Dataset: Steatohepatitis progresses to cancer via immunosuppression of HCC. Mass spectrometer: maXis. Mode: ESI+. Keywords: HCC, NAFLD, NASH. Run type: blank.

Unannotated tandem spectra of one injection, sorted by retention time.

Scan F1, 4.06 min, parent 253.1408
253.1392 : 1000 / 182.0882 : 86 / 213.1024 : 84 / 187.0024 : 78 / 99.0839 : 75 / 183.0604 : 75 / 180.0845 : 71 / 231.1133 : 71 / 125.0052 : 69 / 230.7856 : 69 / 235.1875 : 69 / 105.0727 : 67 / 155.0466 : 65 / 165.1200 : 65

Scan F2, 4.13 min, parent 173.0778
173.0781 : 1000 / 150.0112 : 228 / 155.1052 : 221 / 149.0060 : 160 / 102.0905 : 137 / 131.9307 : 133 / 124.0454 : 125 / 126.9916 : 110 / 121.0057 : 106 / 151.0534 : 106 / 139.0160 : 99 / 152.0484 : 99 / 151.0055 : 91 / 137.0943 : 87

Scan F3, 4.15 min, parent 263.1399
200.0990 : 1000 / 140.0376 : 157 / 254.1380 : 154 / 229.0710 : 142 / 229.1873 : 142 / 169.0510 : 138 / 173.1305 : 134 / 191.0855 : 126 / 243.1468 : 126 / 121.0649 : 122 / 137.0573 : 122 / 106.9986 : 118 / 172.0741 : 118 / 189.0226 : 118

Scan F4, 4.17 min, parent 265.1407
265.1411 : 1000 / 201.0979 : 228 / 123.0814 : 169 / 249.1865 : 150 / 79.0557 : 138 / 202.0958 : 138 / 233.0340 : 138 / 252.9719 : 138 / 166.0918 : 126 / 194.0762 : 126 / 243.2249 : 126 / 220.0541 : 122 / 81.0349 : 118 / 149.0788 : 118

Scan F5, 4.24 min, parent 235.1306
235.1278 : 1000 / 212.1161 : 174 / 231.0891 : 162 / 168.9820 : 139 / 194.9653 : 133 / 149.0546 : 130 / 85.0535 : 127 / 187.9956 : 124 / 207.0588 : 106 / 161.1351 : 100 / 193.1272 : 100 / 210.9483 : 97 / 145.0514 : 89 / 201.0344 : 89

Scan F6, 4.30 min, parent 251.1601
251.1570 : 1000 / 207.1362 : 306 / 165.0626 : 243 / 137.0252 : 169 / 100.9668 : 141 / 142.9487 : 133 / 145.0480 : 133 / 155.9720 : 133 / 220.1071 : 133 / 152.1167 : 122 / 198.0453 : 118 / 95.0880 : 114 / 171.0691 : 114 / 153.0885 : 110

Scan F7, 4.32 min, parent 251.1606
251.1605 : 1000 / 182.0744 : 115 / 218.0524 : 112 / 161.0623 : 106 / 210.0199 : 95 / 238.1110 : 95 / 217.1028 : 92 / 149.0105 : 87 / 125.0181 : 81 / 131.0863 : 81 / 151.0398 : 78 / 223.0892 : 75 / 123.0410 : 70 / 182.1043 : 70

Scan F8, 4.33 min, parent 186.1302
163.1143 : 1000 / 186.1280 : 471 / 181.1243 : 462 / 145.1043 : 170 / 164.1198 : 96 / 127.0925 : 95 / 121.0300 : 42 / 79.0223 : 38 / 75.0267 : 35 / 182.1280 : 32 / 107.0533 : 32 / 165.1246 : 31 / 77.0070 : 31 / 164.0276 : 29

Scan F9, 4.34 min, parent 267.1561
267.1539 : 1000 / 249.1859 : 294 / 202.0550 : 154 / 167.0318 : 151 / 174.9979 : 151 / 257.1447 : 137 / 127.0015 : 127 / 220.8308 : 124 / 119.0855 : 120 / 126.0367 : 120 / 191.1763 : 120 / 211.1025 : 117 / 135.0016 : 114 / 86.0701 : 107

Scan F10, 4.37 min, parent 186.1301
163.1141 : 1000 / 181.1243 : 526 / 186.1309 : 425 / 164.1185 : 117 / 127.0936 : 65 / 75.0261 : 53 / 145.1037 : 53 / 182.1274 : 45 / 83.0865 : 43 / 93.0376 : 41 / 173.0834 : 25 / 95.0848 : 24 / 121.0307 : 24 / 153.0066 : 23

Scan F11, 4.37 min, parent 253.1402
153.0495 : 1000 / 105.0709 : 964 / 149.0789 : 964 / 236.1752 : 746 / 220.0834 : 709 / 206.2151 : 691 / 207.1628 : 618 / 140.0373 : 582 / 123.1168 : 545 / 219.1300 : 545 / 99.0465 : 473 / 154.9994 : 473 / 151.0716 : 454 / 126.0198 : 436

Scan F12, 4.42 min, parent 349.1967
349.1967 : 1000 / 347.1831 : 422 / 185.0929 : 135 / 307.2062 : 119 / 331.2141 : 106 / 200.0968 : 105 / 269.1478 : 79 / 312.2234 : 61 / 186.1033 : 56 / 171.0106 : 54 / 227.0747 : 51 / 308.2145 : 51 / 291.1194 : 50 / 85.0658 : 47
